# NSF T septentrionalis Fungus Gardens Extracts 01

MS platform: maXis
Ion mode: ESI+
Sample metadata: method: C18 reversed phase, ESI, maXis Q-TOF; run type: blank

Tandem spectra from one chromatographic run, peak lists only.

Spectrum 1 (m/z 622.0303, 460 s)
S (over 30%): 351.300; 352.286; 369.311 | M (10 to 30%): 371.322; 333.291; 387.319; 237.220; 370.294; 622.026 | W (up to 10%): 353.286; 239.237; 221.226; 306.278; 410.338; 107.974; 337.288; 300.119; 236.241; 540.011; 465.200; 305.299; 353.750

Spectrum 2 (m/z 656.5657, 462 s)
S (over 30%): 385.309; 370.312; 399.326; 351.298; 403.313; 353.311; 367.290 | M (10 to 30%): 352.311; 656.567; 352.284; 653.559; 349.279; 368.284; 371.312; 341.300; 376.284; 382.304; 635.568; 369.313; 398.346; 307.173; 381.391

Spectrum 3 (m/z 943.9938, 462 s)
S (over 30%): 376.281; 591.492; 377.286 | M (10 to 30%): 589.368; 935.033; 378.283; 638.898; 639.355; 673.140; 391.204; 472.241; 928.638; 790.451; 462.281; 928.594; 386.376; 592.491; 876.453; 501.272; 254.825; 682.631; 793.103

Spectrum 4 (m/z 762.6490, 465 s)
S (over 30%): 439.362; 425.348; 184.077; 725.544; 427.358; 762.641; 726.555; 413.354 | M (10 to 30%): 440.375; 426.346; 453.381; 705.371; 422.331; 727.515; 760.499; 535.280; 472.886; 667.089; 685.420; 440.746; 645.102; 454.382

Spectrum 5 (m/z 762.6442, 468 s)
S (over 30%): 425.348; 427.360; 439.363; 725.530; 184.074; 726.539 | M (10 to 30%): 453.387; 762.653; 440.373; 413.348; 760.493; 439.402; 414.362; 426.354 | W (up to 10%): 380.173; 664.492; 443.727; 536.750; 203.183; 478.219; 327.227; 685.430

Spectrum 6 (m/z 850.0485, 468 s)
S (over 30%): 808.000; 299.255; 808.997 | M (10 to 30%): 734.462; 772.911; 551.507; 530.163; 847.533; 589.477; 637.914; 536.039; 397.308; 678.681; 804.728; 214.150; 576.498; 532.977; 676.034; 811.018; 710.414; 336.296; 555.964

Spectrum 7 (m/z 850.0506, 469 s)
S (over 30%): 807.997 | M (10 to 30%): 299.263; 809.005; 734.465; 846.553; 545.240; 483.282; 610.157; 639.547; 341.224; 430.025; 675.350; 846.389; 810.005; 569.291; 708.444; 690.516; 814.046; 591.507; 791.473 | W (up to 10%): 285.235; 384.219

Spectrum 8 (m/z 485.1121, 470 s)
S (over 30%): 485.115; 227.043; 301.062; 225.051 | M (10 to 30%): 283.046; 300.061; 299.059; 223.065; 302.059; 303.054; 226.040; 226.062; 357.073; 361.026; 269.003; 219.240; 468.463; 211.008; 297.083 | W (up to 10%): 355.064; 288.007; 229.043

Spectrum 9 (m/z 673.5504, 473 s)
S (over 30%): 535.474; 673.550; 398.342 | M (10 to 30%): 472.368; 397.339; 385.343; 671.544; 386.342; 670.528; 536.475; 377.329; 397.381; 669.567; 404.325; 670.562; 571.341; 559.466 | W (up to 10%): 391.288; 234.141; 239.130; 349.139; 560.462

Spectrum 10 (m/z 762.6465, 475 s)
S (over 30%): 425.347; 439.363; 453.379; 725.541 | M (10 to 30%): 762.651; 728.476; 440.361; 427.360; 726.547; 184.078; 760.499; 428.371; 728.434; 185.078; 426.361 | W (up to 10%): 359.204; 759.492; 467.241; 194.139; 651.913; 397.344; 463.296

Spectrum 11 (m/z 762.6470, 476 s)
S (over 30%): 439.364; 425.347; 427.362; 413.345; 725.544; 184.075 | M (10 to 30%): 726.554; 453.377; 426.346; 762.646; 760.479; 440.362; 428.357 | W (up to 10%): 728.449; 184.105; 185.074; 699.515; 323.317; 564.519; 685.390; 549.451; 535.463

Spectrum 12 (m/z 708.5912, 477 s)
S (over 30%): 669.516; 549.482; 571.469; 411.328; 670.518 | M (10 to 30%): 550.497; 198.980; 412.320; 237.222; 355.068; 705.570; 669.439; 313.219; 678.397; 708.595; 375.302; 467.130; 203.178; 298.295; 356.086; 414.201; 543.516

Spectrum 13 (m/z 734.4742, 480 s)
S (over 30%): 413.347; 695.526 | M (10 to 30%): 696.535; 597.502; 425.382; 425.352; 492.245 | W (up to 10%): 248.242; 414.346; 185.079; 693.485; 324.106; 575.493; 549.368; 559.479; 627.347; 355.274; 698.491; 691.619; 731.643; 471.326; 563.509

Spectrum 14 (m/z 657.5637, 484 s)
S (over 30%): 385.305; 655.562; 349.283; 403.315; 368.284 | M (10 to 30%): 363.296; 399.321; 404.319; 386.301; 417.327; 381.315; 351.277; 369.281; 350.289; 371.306; 253.252; 353.312; 385.345; 354.287; 619.545; 367.290; 322.278

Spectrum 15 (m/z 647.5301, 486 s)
S (over 30%): 369.310; 351.303; 333.290; 387.316; 647.532; 237.222; 352.286; 397.347 | M (10 to 30%): 533.458; 370.304; 391.297; 633.557 | W (up to 10%): 629.514; 265.246; 377.318; 334.309; 632.508; 630.517; 359.304; 305.307; 309.293; 383.321

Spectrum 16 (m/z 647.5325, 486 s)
S (over 30%): 351.301; 369.310; 352.285; 647.532 | M (10 to 30%): 333.286; 397.340; 387.323; 237.220; 633.557 | W (up to 10%): 309.289; 630.510; 306.273; 377.318; 413.339; 378.299; 334.308; 305.296; 265.252; 631.517; 534.460; 254.255; 392.300

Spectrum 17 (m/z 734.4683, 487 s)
S (over 30%): 734.473; 413.350; 695.530; 731.613 | M (10 to 30%): 700.541; 696.547; 695.465; 320.289; 521.456; 669.500; 414.283; 565.508; 240.176; 425.347; 496.271; 476.711; 560.456; 548.335; 449.203; 539.521; 209.089; 697.527

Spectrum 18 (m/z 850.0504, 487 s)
S (over 30%): 808.000 | M (10 to 30%): 589.466; 298.243; 216.073; 521.182; 846.643; 563.503; 817.585; 674.535; 494.281; 735.472; 415.174; 552.497; 293.937; 597.493; 809.019; 401.059; 847.565; 564.403; 474.207; 615.330; 695.519

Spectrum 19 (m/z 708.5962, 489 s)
S (over 30%): 670.522; 669.509; 571.467; 411.322; 375.300; 411.355; 708.586; 549.486; 705.574 | M (10 to 30%): 671.526; 394.288; 299.268; 341.020; 433.235; 706.540; 669.430; 425.342; 300.266; 429.344; 327.305; 453.349; 233.235

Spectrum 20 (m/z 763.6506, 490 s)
S (over 30%): 439.361; 425.348; 725.538; 453.378; 413.349; 427.370 | M (10 to 30%): 426.353; 440.361; 454.381; 414.347; 184.071; 763.650; 726.539; 760.480; 728.456; 727.552; 339.202; 761.495; 571.338 | W (up to 10%): 428.363; 625.518; 396.329

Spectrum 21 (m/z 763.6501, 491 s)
S (over 30%): 425.346; 439.363; 453.377 | M (10 to 30%): 427.363; 440.367; 441.363; 725.539; 426.357; 763.646; 454.383; 760.476; 184.073 | W (up to 10%): 185.077; 726.551; 413.346; 363.264; 434.373; 443.373; 198.158; 428.369; 426.209; 470.328

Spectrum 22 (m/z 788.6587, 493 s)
S (over 30%): 453.381; 454.385; 726.536; 788.658 | M (10 to 30%): 440.382; 785.656; 425.344; 669.537; 444.216; 178.075; 236.054; 340.122; 326.268; 411.351; 239.149; 257.217; 339.294; 439.363; 184.073; 199.146; 282.272; 466.471

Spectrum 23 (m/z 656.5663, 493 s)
S (over 30%): 385.305; 349.282; 353.300; 399.321; 403.317; 371.317; 370.310; 367.293; 386.312 | M (10 to 30%): 352.297; 637.555; 369.311; 339.300; 368.284; 638.553; 350.291; 354.288; 653.569; 385.350; 321.292; 237.222; 656.572

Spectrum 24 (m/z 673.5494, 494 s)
S (over 30%): 535.473; 673.550 | M (10 to 30%): 377.310; 536.480 | W (up to 10%): 560.454; 211.208; 575.510; 391.297; 285.250; 425.280; 395.318; 623.495; 559.485; 413.340; 559.465; 381.310; 573.487; 397.346; 563.430; 375.277; 254.245; 656.527

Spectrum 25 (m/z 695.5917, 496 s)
S (over 30%): 693.575; 551.492; 550.489; 399.317; 695.595; 411.318; 417.331 | M (10 to 30%): 265.260; 429.336; 430.329; 552.497; 412.330; 431.348; 233.224; 241.251; 415.311; 353.310; 549.481; 413.269; 331.210; 523.470; 375.304

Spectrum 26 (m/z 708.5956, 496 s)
S (over 30%): 411.319; 670.510; 571.470; 669.509; 671.524; 549.495; 393.314; 708.601; 375.297; 669.445; 279.264; 706.584; 412.324; 234.070; 365.320 | M (10 to 30%): 218.209; 357.293; 325.126; 411.356; 551.507; 429.324; 394.306

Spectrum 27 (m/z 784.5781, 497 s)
S (over 30%): 184.073 | M (10 to 30%): 453.376; 439.366; 725.544; 185.075; 575.503; 550.485; 433.339; 281.083; 535.361 | W (up to 10%): 418.916; 726.537; 784.567; 343.186; 428.241; 763.985; 430.184; 530.278; 453.282; 454.377; 670.509; 723.492

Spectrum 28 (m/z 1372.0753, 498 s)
S (over 30%): 681.581; 682.580 | M (10 to 30%): 683.587; 652.572; 651.555; 690.502; 647.527; 695.529; 626.549; 656.574 | W (up to 10%): 549.493; 550.498; 655.564; 625.554; 682.674; 1342.459; 703.570; 403.320; 678.594; 523.469; 703.461; 728.451

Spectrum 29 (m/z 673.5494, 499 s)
S (over 30%): 535.474; 673.546 | M (10 to 30%): 559.473; 536.474; 560.477; 395.329; 397.350; 576.516 | W (up to 10%): 299.259; 656.519; 350.294; 670.523; 377.315; 413.343; 577.509; 341.172; 285.249; 195.047; 383.407; 235.200; 243.202; 225.220

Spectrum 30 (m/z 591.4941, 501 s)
S (over 30%): 533.250; 338.215; 269.185; 310.312; 299.263; 301.103; 487.258; 329.290; 588.544; 553.488; 579.273; 337.283; 589.010 | M (10 to 30%): 309.124; 335.246; 460.239; 459.218; 565.231; 328.296; 470.467; 287.081; 495.439
